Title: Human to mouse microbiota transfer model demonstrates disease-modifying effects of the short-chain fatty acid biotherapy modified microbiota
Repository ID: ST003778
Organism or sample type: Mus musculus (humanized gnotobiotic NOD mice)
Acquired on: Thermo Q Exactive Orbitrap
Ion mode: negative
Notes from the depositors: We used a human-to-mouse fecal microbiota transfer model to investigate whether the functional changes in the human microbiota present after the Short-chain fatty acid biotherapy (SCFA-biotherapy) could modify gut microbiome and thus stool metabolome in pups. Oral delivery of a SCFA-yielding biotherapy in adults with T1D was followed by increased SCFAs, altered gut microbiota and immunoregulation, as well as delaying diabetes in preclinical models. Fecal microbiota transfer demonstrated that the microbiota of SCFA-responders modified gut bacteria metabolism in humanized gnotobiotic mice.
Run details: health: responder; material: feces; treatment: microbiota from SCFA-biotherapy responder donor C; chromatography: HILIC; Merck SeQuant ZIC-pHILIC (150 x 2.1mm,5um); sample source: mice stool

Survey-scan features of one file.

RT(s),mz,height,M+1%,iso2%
462,169.0505,2.7e6,-,-
462,246.0775,2.6e6,-,-
462,101.0242,2.5e6,-,-
462,176.0379,2.5e6,-,-
462,221.0122,2.4e6,-,-
462,322.0933,2.1e6,-,-
462,221.0661,1.8e6,-,-
462,155.0348,1.7e6,-,-
462,275.0775,1.5e6,-,-
462,329.0863,1.3e6,-,-
462,281.0925,1.3e6,-,-
463,306.1571,2.1e6,-,-
463,244.6168,9.7e5,-,-
464,220.0726,2.4e6,-,-
464,280.2362,1.0e6,-,-
464,127.0035,9.7e5,-,-
464,282.2519,8.5e5,-,-
464,114.9361,7.6e5,-,-
464,219.0777,7.6e5,-,-
464,111.0450,5.6e5,-,-
465,171.0298,2.8e6,-,-
465,134.0610,1.0e6,-,-
465,217.0353,7.0e5,-,-
465,396.1011,4.2e5,-,-
466,166.0144,1.8e6,-,-
466,289.0625,1.0e6,-,-
466,210.9918,6.8e5,-,-
466,137.0719,5.8e5,-,-
466,179.0824,3.9e5,-,-
467,265.1075,8.0e5,-,-
467,134.0369,6.6e5,-,-
467,183.0774,4.7e5,-,-
467,403.1489,4.2e5,-,-
467,277.1196,4.2e5,-,-
468,249.0877,1.7e6,-,-
468,233.1038,1.3e6,-,-
468,198.0491,6.4e5,-,-
468,641.2342,4.0e5,-,-
468,293.1144,3.4e5,-,-
469,190.0180,1.6e6,-,-
469,457.3682,5.7e5,-,-
469,459.1293,4.8e5,-,-
469,373.1304,4.8e5,-,-
469,415.1229,4.1e5,-,-
470,245.0583,1.3e6,-,-
470,315.1080,1.1e6,-,-
470,363.1470,8.0e5,-,-
470,114.0685,5.7e5,-,-
470,181.5705,5.3e5,-,-
470,351.1560,4.6e5,-,-
470,215.0835,4.5e5,-,-
470,138.0671,4.1e5,-,-
471,222.0884,2.8e6,-,-
471,288.0595,2.4e6,-,-
471,293.1756,8.7e5,-,-
471,234.0881,7.7e5,-,-
471,221.0930,6.3e5,-,-
471,228.0334,5.8e5,-,-
471,164.0716,5.4e5,-,-
471,256.0939,5.4e5,-,-
471,356.1342,4.4e5,-,-
471,473.3629,3.7e5,-,-
472,129.0556,2.3e6,-,-
472,147.0657,1.4e6,-,-
472,218.0667,7.5e5,-,-
472,165.0798,6.7e5,-,-
472,204.0776,5.4e5,-,-
472,382.1139,5.2e5,-,-
472,513.3287,5.1e5,-,-
472,401.1076,5.0e5,-,-
472,137.0242,3.4e5,-,-
472,284.1261,3.4e5,-,-
473,165.0701,9.5e5,-,-
473,165.0442,8.6e5,-,-
473,187.0377,5.8e5,-,-
473,168.0777,5.0e5,-,-
473,435.1766,4.7e5,-,-
473,436.2075,4.4e5,-,-
473,353.1963,4.4e5,-,-
473,274.1293,3.8e5,-,-
473,739.4948,3.6e5,-,-
473,297.0973,3.4e5,-,-
473,181.0687,1.4e6,-,-
473,233.0454,5.1e5,-,-
473,196.0719,4.5e5,-,-
473,217.6005,4.3e5,-,-
473,376.1035,3.9e5,-,-
473,301.1065,3.5e5,-,-
474,269.1143,9.1e5,-,-
474,189.0555,6.7e5,-,-
474,203.0351,6.3e5,-,-
474,206.0750,4.6e5,-,-
474,436.1248,4.4e5,-,-
474,195.0411,3.1e5,-,-
475,349.1524,1.8e6,-,-
475,554.1401,8.6e5,-,-
475,453.1006,7.1e5,-,-
475,414.1396,3.1e5,-,-
475,371.0956,2.9e5,-,-
476,253.1084,1.4e6,-,-
476,412.1240,4.6e5,-,-
477,240.0603,9.8e5,-,-
477,262.0858,9.6e5,-,-
477,298.1292,5.0e5,-,-
477,201.0878,4.0e5,-,-
477,251.0767,3.3e5,-,-
478,275.0588,4.8e5,-,-
478,229.0907,3.9e5,-,-
478,207.0771,3.1e5,-,-
478,269.0976,2.9e5,-,-
479,157.0619,8.6e5,-,-
479,200.0646,4.4e5,-,-
479,263.0343,4.1e5,-,-
479,248.0928,4.1e5,-,-
479,282.0611,3.1e5,-,-
479,219.0509,2.9e5,-,-
479,220.0621,2.9e5,-,-
480,299.0709,1.9e6,-,-
480,238.0353,1.5e6,-,-
480,274.0930,8.3e5,-,-
480,123.0563,6.8e5,-,-
480,280.0945,6.0e5,-,-
480,282.0288,5.6e5,-,-
480,140.0715,3.8e5,-,-
480,169.0981,3.5e5,-,-
480,312.1571,3.2e5,-,-
480,245.1031,2.8e5,-,-
481,349.0024,1.0e6,-,-
481,221.0125,8.7e5,-,-
481,227.2015,8.1e5,-,-
481,211.0810,6.2e5,-,-
481,278.1024,3.1e5,-,-
481,128.0716,2.9e5,-,-
481,94.0296,2.8e5,-,-
482,316.0818,1.5e6,-,-
482,829.1819,8.1e5,47,-
482,633.2928,6.9e5,-,-
482,397.1723,6.7e5,-,-
482,277.2172,5.2e5,-,-
482,248.0567,4.4e5,-,-
482,291.1347,4.4e5,-,-
482,320.1343,4.2e5,-,-
482,384.1286,3.1e5,-,-
482,224.0392,2.7e5,-,-
483,414.0873,2.3e6,51,-
483,144.0452,1.6e6,-,-
483,332.1218,1.3e6,-,-
483,123.9019,1.1e6,-,-
483,173.9975,6.7e5,-,-
483,266.0894,6.0e5,-,-
483,231.0769,4.5e5,-,-
483,373.1118,4.1e5,-,-
483,253.2173,3.2e5,-,-
483,311.0767,1.6e6,-,-
483,311.1042,7.8e5,-,-
483,326.0880,6.5e5,-,-
483,189.0451,5.6e5,-,-
483,206.0846,3.4e5,-,-
484,152.9862,7.5e5,-,-
484,676.3915,5.3e5,-,-
484,351.1814,5.1e5,-,-
484,85.0293,4.1e5,-,-
484,303.1090,3.4e5,-,-
484,288.0857,3.0e5,-,-
485,188.0927,1.9e6,-,-
485,267.1350,4.9e5,-,-
485,131.0372,4.3e5,-,-
485,218.0750,4.1e5,-,-
485,279.0869,2.7e5,-,-
486,212.0327,1.8e6,-,-
486,610.2352,1.1e6,-,-
486,328.0856,8.8e5,-,-
486,379.0985,5.2e5,-,-
486,337.1401,5.1e5,-,-
486,226.1084,5.1e5,-,-
486,421.1609,4.6e5,-,-
486,293.1505,4.6e5,-,-
486,210.0434,4.3e5,-,-
486,284.1259,4.1e5,-,-
486,177.0404,3.7e5,-,-
486,283.0944,3.5e5,-,-
486,302.1245,3.5e5,-,-
486,310.1291,3.1e5,-,-
486,293.1144,3.0e5,-,-
487,153.0191,3.4e5,-,-
487,250.0832,3.3e5,-,-
487,263.0229,2.8e5,-,-
488,206.0126,2.6e6,-,-
488,175.0247,2.1e6,-,-
488,210.0882,2.0e6,-,-
488,230.0762,1.4e6,-,-
488,139.0035,1.1e6,-,-
488,251.0229,8.0e5,-,-
488,193.0174,7.7e5,-,-
488,125.8997,7.3e5,-,-
488,154.9807,7.1e5,-,-
488,211.0980,6.4e5,-,-
488,363.5722,6.0e5,-,-
488,205.0351,5.5e5,-,-
488,375.1557,4.6e5,-,-
488,306.1191,4.0e5,-,-
488,364.1040,3.6e5,-,-
488,351.1563,3.5e5,-,-
488,303.0875,3.5e5,-,-
488,371.0971,3.2e5,-,-
488,739.4963,3.2e5,-,-
488,117.0191,3.1e5,-,-
488,331.1507,2.9e5,-,-
488,265.0710,2.6e5,-,-
489,255.0879,2.0e6,-,-
489,237.1242,9.8e5,-,-
489,245.0123,8.4e5,-,-
489,633.7949,4.7e5,-,-
489,187.0803,3.2e5,-,-
489,342.1671,2.7e5,-,-
490,209.0123,2.8e6,-,-
490,675.3888,1.3e6,-,-
490,237.0989,1.3e6,-,-
490,227.0672,1.2e6,-,-
490,111.0199,7.5e5,-,-
490,367.1507,4.3e5,-,-
490,118.9807,4.2e5,-,-
490,286.1291,3.6e5,-,-
490,314.0881,3.4e5,-,-
490,361.1617,2.8e5,-,-
490,226.1197,2.7e5,-,-
490,116.9343,2.6e5,-,-
491,242.0667,2.5e6,10,-
491,197.0646,6.2e5,-,-
491,403.1227,3.4e5,-,-
492,381.1913,8.3e5,-,-
492,152.0716,7.5e5,-,-
492,359.0974,6.2e5,-,-
492,331.0825,4.4e5,-,-
492,319.1297,3.6e5,-,-
492,108.0453,3.5e5,-,-
492,370.1141,2.5e5,-,-
492,318.1670,2.5e5,-,-
493,728.1510,6.8e5,-,-
493,260.0769,5.2e5,-,-
493,114.0684,4.6e5,-,-
493,281.1137,4.5e5,-,-
493,333.0075,4.4e5,-,-
493,279.0983,3.3e5,-,-
493,610.1486,2.8e5,-,-
493,308.1139,2.5e5,-,-
493,258.0623,1.0e6,-,-
493,162.0559,9.4e5,-,-
493,247.0612,6.8e5,-,-
493,282.0619,4.7e5,-,-
493,380.1345,3.4e5,-,-
493,152.0352,3.3e5,-,-
493,123.0324,3.2e5,-,-
493,244.1181,2.6e5,-,-
494,439.1715,7.4e5,-,-
494,321.1453,5.9e5,-,-
494,339.0716,4.9e5,-,-
494,205.0175,4.8e5,-,-
494,209.0818,4.6e5,-,-
494,162.0229,4.6e5,-,-
494,267.0180,4.5e5,-,-
494,296.0773,3.1e5,-,-
494,240.0505,2.5e5,-,-
495,257.1141,5.0e5,-,-
495,211.0280,4.8e5,-,-
495,134.0471,3.7e5,-,-
495,209.0926,2.7e5,-,-
495,154.0622,2.5e5,-,-
496,246.0443,3.3e5,-,-
496,265.1444,3.2e5,-,-
496,265.1193,2.6e5,-,-
497,145.0141,1.5e6,-,-
497,163.0069,3.8e5,-,-
497,402.1669,2.8e5,-,-
497,340.1398,2.8e5,-,-
498,334.1377,1.2e6,-,-
498,168.0301,7.0e5,-,-
498,350.1841,6.0e5,-,-
498,258.0439,4.0e5,-,-
498,294.0622,3.5e5,-,-
498,109.0293,3.3e5,-,-
498,226.0824,2.6e5,-,-
498,393.1295,2.5e5,-,-
499,115.0399,1.3e6,-,-
499,222.1246,7.9e5,-,-
499,197.0566,7.0e5,-,-
499,258.9610,5.8e5,-,-
499,136.0402,4.1e5,-,-
499,314.0878,3.8e5,-,-
499,226.0178,3.4e5,-,-
499,301.1406,3.3e5,-,-
499,237.0768,3.1e5,-,-
499,177.0777,3.1e5,-,-
500,236.0234,3.8e5,-,-
500,283.1551,3.1e5,-,-
500,316.1035,3.0e5,-,-
500,302.0881,2.9e5,-,-
501,114.0559,2.1e6,-,-
501,276.1098,9.4e5,-,-
501,247.0281,6.4e5,-,-
501,260.9589,6.3e5,-,-
501,127.0034,2.6e5,-,-
502,271.0941,7.3e5,-,-
502,163.0498,6.5e5,-,-
502,229.0819,5.2e5,-,-
502,517.1338,4.6e5,-,-
502,378.1783,4.2e5,-,-
502,323.0540,3.4e5,-,-
502,433.1605,3.1e5,-,-
502,327.0714,2.8e5,-,-
502,215.0662,2.6e5,-,-
503,399.0810,2.5e6,17,-
503,157.0696,9.6e5,-,-
503,217.0911,9.2e5,-,-
503,158.0457,6.7e5,-,-
503,125.0355,4.1e5,-,-
503,253.1192,3.4e5,-,-
503,576.3138,3.1e5,-,-
503,317.1353,2.6e5,-,-
503,379.1758,8.0e5,-,-
503,271.1304,6.2e5,-,-
503,350.0713,6.1e5,-,-
503,288.0810,5.4e5,-,-
503,126.0672,5.1e5,-,-
503,257.0782,3.8e5,-,-
504,160.0614,1.3e6,-,-
504,258.1448,6.7e5,-,-
504,243.1063,3.6e5,-,-
504,457.3685,3.3e5,-,-
504,239.0922,2.9e5,-,-
505,399.5839,1.3e6,-,-
505,103.0399,8.9e5,-,-
505,579.1345,7.3e5,-,-
505,185.0642,6.7e5,-,-
505,300.0725,5.1e5,-,-
505,308.0776,3.7e5,-,-
505,329.1352,3.1e5,-,-
505,339.1201,3.0e5,-,-
505,303.1085,2.8e5,-,-
505,265.1192,2.7e5,-,-
506,216.0510,2.3e6,-,-
506,399.1005,2.0e6,18,-
506,799.1716,9.1e5,36,-
506,281.1258,6.8e5,-,-
506,186.0407,5.2e5,-,-
506,167.0460,5.2e5,-,-
506,437.1567,3.7e5,-,-
506,293.0664,3.6e5,-,-
506,112.0402,3.4e5,-,-
506,215.0926,3.1e5,-,-
506,235.1190,3.1e5,-,-
506,143.0711,3.1e5,-,-
506,191.0924,2.7e5,-,-
506,181.0981,2.5e5,-,-
507,349.1402,6.6e5,-,-
507,280.1187,3.7e5,-,-
507,463.0880,2.6e5,-,-
508,183.0297,1.1e6,-,-
508,385.1131,9.4e5,-,-
508,283.5657,7.5e5,-,-
508,398.1361,3.9e5,-,-
508,233.0123,3.2e5,-,-
508,313.1403,2.8e5,-,-
508,183.0491,2.6e5,-,-
509,136.9912,7.5e5,-,-
509,178.0408,5.2e5,-,-
509,210.0406,2.7e5,-,-
509,318.1183,2.5e5,-,-
510,244.1296,9.0e5,-,-
510,249.0872,6.5e5,-,-
510,126.9527,4.0e5,-,-
511,567.1347,2.5e6,26,-
511,251.0560,1.8e6,-,-
511,220.0284,6.1e5,-,-
511,384.1299,4.5e5,-,-
511,277.1189,4.0e5,-,-
511,233.0237,3.5e5,-,-
511,397.1622,3.2e5,-,-
511,489.1973,3.2e5,-,-
511,85.0293,2.7e5,-,-
511,169.0981,2.6e5,-,-
511,133.0582,2.5e5,-,-
511,244.0459,2.5e5,-,-
512,192.0665,1.9e6,-,-
512,190.0726,1.4e6,-,-
512,208.0614,1.3e6,-,-
512,155.0713,7.6e5,-,-
512,287.1257,4.2e5,-,-
512,414.1402,3.8e5,-,-
512,486.2107,2.7e5,-,-
512,185.0818,2.5e5,-,-
513,206.9967,1.2e6,-,-
513,347.1459,1.1e6,-,-
513,178.0509,5.5e5,-,-
513,306.0974,3.2e5,-,-
513,293.1140,2.8e5,-,-
513,340.1397,2.7e5,-,-
513,331.1189,2.0e6,20,-
513,319.1297,4.4e5,-,-
513,253.0830,4.0e5,-,-
